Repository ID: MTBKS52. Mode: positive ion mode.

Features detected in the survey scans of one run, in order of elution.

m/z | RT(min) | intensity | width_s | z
546.508 | 14.24 | 5.3e0 | 5 | -
182.969 | 14.25 | 3.6e1 | 4 | -
186.979 | 14.26 | 2.9e1 | 4 | -
245.883 | 14.26 | 2.5e1 | 13 | -
285.918 | 14.26 | 8.1e0 | 4 | -
142.996 | 14.27 | 2.0e1 | 4 | -
164.000 | 14.27 | 7.1e0 | 3 | -
616.573 | 14.27 | 6.7e0 | 5 | -
114.016 | 14.27 | 9.1e0 | 7 | -
578.556 | 14.27 | 7.8e0 | 8 | -
127.972 | 14.27 | 5.1e0 | 4 | -
101.010 | 14.28 | 1.4e1 | 8 | -
540.578 | 14.28 | 1.0e1 | 2 | -
245.886 | 14.29 | 2.5e1 | 5 | -
506.467 | 14.29 | 1.0e1 | 4 | -
518.462 | 14.29 | 8.1e0 | 6 | -
182.964 | 14.30 | 3.4e1 | 4 | -
142.990 | 14.30 | 2.0e1 | 6 | -
624.650 | 14.31 | 8.1e0 | 4 | -
530.468 | 14.31 | 5.1e0 | 7 | -
145.961 | 14.32 | 2.7e1 | 7 | -
574.554 | 14.32 | 7.1e0 | 4 | -
241.892 | 14.32 | 2.8e1 | 3 | -
113.964 | 14.32 | 1.8e1 | 5 | -
526.441 | 14.32 | 1.6e1 | 4 | -
662.645 | 14.32 | 1.0e1 | 3 | -
101.073 | 14.33 | 2.2e1 | 11 | -
536.518 | 14.33 | 8.4e0 | 3 | -
466.442 | 14.34 | 1.5e1 | 4 | -
575.436 | 14.34 | 9.3e0 | 3 | -
113.017 | 14.35 | 3.4e1 | 33 | -
634.628 | 14.35 | 1.5e1 | 3 | -
518.472 | 14.35 | 7.1e0 | 5 | -
112.123 | 14.35 | 6.9e0 | 5 | -
592.562 | 14.36 | 1.8e1 | 3 | -
117.962 | 14.36 | 1.6e1 | 16 | -
101.962 | 14.36 | 1.2e1 | 6 | -
578.565 | 14.37 | 1.2e1 | 8 | -
564.547 | 14.37 | 9.1e0 | 3 | -
454.452 | 14.37 | 7.1e0 | 5 | -
137.969 | 14.38 | 1.0e1 | 3 | -
538.542 | 14.38 | 1.4e1 | 5 | -
508.482 | 14.38 | 9.1e0 | 6 | -
109.522 | 14.38 | 8.1e0 | 2 | -
399.311 | 14.38 | 8.1e0 | 4 | -
114.017 | 14.39 | 1.0e1 | 9 | -
186.987 | 14.40 | 2.7e1 | 6 | -
245.886 | 14.40 | 2.6e1 | 3 | -
492.464 | 14.40 | 1.2e1 | 4 | -
101.069 | 14.41 | 2.3e1 | 4 | -
142.993 | 14.41 | 2.2e1 | 5 | -
291.892 | 14.41 | 1.0e1 | 6 | -
112.089 | 14.41 | 6.1e0 | 4 | -
313.909 | 14.42 | 1.4e1 | 3 | -
156.995 | 14.42 | 1.2e1 | 4 | -
464.427 | 14.42 | 8.1e0 | 5 | -
178.991 | 14.42 | 7.1e0 | 5 | -
632.616 | 14.43 | 1.0e1 | 5 | -
112.520 | 14.43 | 4.0e1 | 5 | -
138.979 | 14.43 | 1.7e1 | 7 | -
186.982 | 14.44 | 3.4e1 | 7 | -
100.013 | 14.44 | 2.3e1 | 20 | -
101.010 | 14.44 | 1.6e1 | 2 | -
540.551 | 14.44 | 1.3e1 | 5 | -
286.910 | 14.45 | 1.2e1 | 4 | -
125.968 | 14.45 | 7.1e0 | 6 | -
241.891 | 14.46 | 2.7e1 | 6 | -
450.410 | 14.46 | 6.1e0 | 2 | -
538.551 | 14.47 | 1.0e1 | 2 | -
664.698 | 14.47 | 7.1e0 | 3 | -
113.967 | 14.49 | 1.5e1 | 9 | -
658.629 | 14.49 | 5.1e0 | 4 | -
552.556 | 14.49 | 1.3e1 | 4 | -
618.613 | 14.49 | 9.1e0 | 3 | -
676.677 | 14.50 | 8.1e0 | 5 | -
140.997 | 14.51 | 4.4e1 | 38 | -
182.967 | 14.51 | 3.7e1 | 3 | -
142.988 | 14.51 | 2.0e1 | 4 | -
146.977 | 14.51 | 6.1e0 | 5 | -
284.920 | 14.52 | 2.7e1 | 5 | -
187.984 | 14.53 | 6.1e0 | 4 | -
113.964 | 14.54 | 1.7e1 | 3 | -
576.553 | 14.54 | 1.4e1 | 7 | -
158.966 | 14.54 | 9.5e0 | 5 | -
702.554 | 14.54 | 6.1e0 | 3 | -
526.421 | 14.54 | 6.1e0 | 4 | -
619.441 | 14.54 | 5.5e0 | 4 | -
620.613 | 14.54 | 1.4e1 | 6 | -
117.964 | 14.54 | 1.1e1 | 5 | -
608.631 | 14.54 | 1.1e1 | 4 | -
114.015 | 14.54 | 8.1e0 | 4 | -
592.593 | 14.55 | 2.1e1 | 5 | -
482.473 | 14.55 | 1.4e1 | 6 | -
536.515 | 14.55 | 1.1e1 | 8 | -
561.523 | 14.55 | 6.1e0 | 3 | -
509.484 | 14.55 | 6.1e0 | 5 | -
540.424 | 14.55 | 5.1e0 | 3 | -
223.992 | 14.56 | 3.2e1 | 10 | -
110.020 | 14.56 | 2.1e1 | 8 | -
182.189 | 14.56 | 7.1e0 | 3 | -
